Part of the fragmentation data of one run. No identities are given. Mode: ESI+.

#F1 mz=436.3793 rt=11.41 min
81.0703 : 2; 91.0543 : 3; 93.0700 : 2; 95.0857 : 5; 109.1014 : 19;
111.1168 : 3; 119.0858 : 5; 136.1121 : 3; 137.0963 : 7; 154.1229 : 94;
155.1069 : 3; 172.1335 : 100; 418.3688 : 5

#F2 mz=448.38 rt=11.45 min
81.0702 : 8; 85.0651 : 13; 93.0701 : 8; 95.0859 : 6; 107.0858 : 16;
108.0807 : 7; 109.0654 : 6; 109.1015 : 5; 121.1014 : 11; 123.0809 : 7;
125.0966 : 5; 131.0854 : 12; 148.1123 : 16; 149.0965 : 80; 166.1231 : 100;
167.1071 : 25; 184.1337 : 13; 282.2800 : 8

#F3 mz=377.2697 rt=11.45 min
79.0546 : 7; 81.0702 : 9; 93.0701 : 12; 95.0857 : 10; 97.0650 : 11;
107.0857 : 11; 135.1170 : 53; 153.1277 : 38; 163.1119 : 14; 165.1277 : 9;
177.1277 : 11; 191.1069 : 69; 203.1435 : 19; 231.1594 : 57; 261.1851 : 18;
317.2480 : 13; 345.2431 : 100; 377.2655 : 27

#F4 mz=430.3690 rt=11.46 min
81.0702 : 12; 91.0543 : 10; 93.0701 : 100; 95.0857 : 10; 105.0701 : 7;
107.0858 : 7; 109.1015 : 10; 110.0966 : 19; 121.1013 : 6; 133.1014 : 85;
135.1174 : 4; 150.1281 : 11; 151.1121 : 60; 168.1386 : 46; 245.2269 : 4;
263.2373 : 7; 280.2633 : 4; 430.3647 : 54

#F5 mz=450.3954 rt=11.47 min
81.0702 : 9; 83.0859 : 5; 91.0544 : 11; 93.0701 : 98; 105.0702 : 12;
107.0858 : 29; 109.1015 : 12; 111.0807 : 8; 123.1171 : 21; 133.1014 : 100;
151.1121 : 83; 168.1389 : 16; 169.1227 : 21; 247.2425 : 6; 282.2794 : 24;
283.2641 : 6; 432.3851 : 11; 447.3484 : 5

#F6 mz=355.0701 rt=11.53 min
81.0701 : 5; 91.0576 : 83; 95.0859 : 5; 107.0860 : 7; 114.0736 : 8;
268.9803 : 11; 285.0100 : 100; 303.0216 : 9; 337.2791 : 5; 355.0706 : 55

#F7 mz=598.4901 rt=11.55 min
83.0857 : 4; 85.1014 : 17; 87.0443 : 5; 89.0599 : 100; 97.1012 : 6;
117.0912 : 5; 133.0862 : 63; 177.1124 : 21; 221.1385 : 3; 299.2960 : 6;
371.2286 : 7; 447.3460 : 4; 581.4648 : 7

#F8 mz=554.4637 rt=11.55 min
83.0858 : 4; 85.1014 : 17; 87.0443 : 3; 89.0599 : 100; 97.1014 : 6;
99.1171 : 2; 111.1171 : 4; 117.0912 : 5; 133.0862 : 56; 177.1125 : 16;
221.1391 : 3; 299.2946 : 5; 312.2905 : 2; 327.2016 : 10; 343.3206 : 3;
447.3479 : 3; 537.4371 : 10

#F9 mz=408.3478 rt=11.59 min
84.0811 : 7; 85.0651 : 4; 95.0493 : 3; 109.0651 : 3; 112.0759 : 98;
126.0916 : 14; 127.0757 : 2; 144.1022 : 100; 144.1385 : 7

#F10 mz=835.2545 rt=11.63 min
86.9270 : 3; 91.0576 : 27; 127.9081 : 4; 167.0556 : 6; 214.9787 : 3;
223.0638 : 5; 225.0443 : 4; 237.0803 : 5; 285.0099 : 8; 299.0612 : 21;
300.0620 : 8; 301.0587 : 5; 355.0716 : 8; 356.0720 : 15; 359.0292 : 18;
401.9919 : 4; 487.2299 : 36; 835.2519 : 100

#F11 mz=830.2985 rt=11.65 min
77.0055 : 5; 89.0601 : 9; 91.0576 : 27; 95.0160 : 13; 133.9697 : 5;
145.0683 : 9; 147.0475 : 32; 149.0452 : 8; 167.0560 : 8; 225.7730 : 6;
282.2475 : 6; 329.1665 : 7; 377.2760 : 6; 400.9823 : 12; 418.9965 : 100;
489.0550 : 50

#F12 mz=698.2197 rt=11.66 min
77.0056 : 13; 91.0577 : 26; 95.0161 : 40; 145.0684 : 17; 147.0474 : 44;
149.0451 : 10; 167.0560 : 15; 169.0349 : 6; 189.0953 : 12; 193.0715 : 24;
207.1049 : 10; 219.0872 : 10; 233.1208 : 93; 371.1635 : 36; 372.1667 : 29;
400.9847 : 22; 418.9958 : 100; 489.0562 : 49

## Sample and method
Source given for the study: environmental samples
Instrument: Q Exactive
Study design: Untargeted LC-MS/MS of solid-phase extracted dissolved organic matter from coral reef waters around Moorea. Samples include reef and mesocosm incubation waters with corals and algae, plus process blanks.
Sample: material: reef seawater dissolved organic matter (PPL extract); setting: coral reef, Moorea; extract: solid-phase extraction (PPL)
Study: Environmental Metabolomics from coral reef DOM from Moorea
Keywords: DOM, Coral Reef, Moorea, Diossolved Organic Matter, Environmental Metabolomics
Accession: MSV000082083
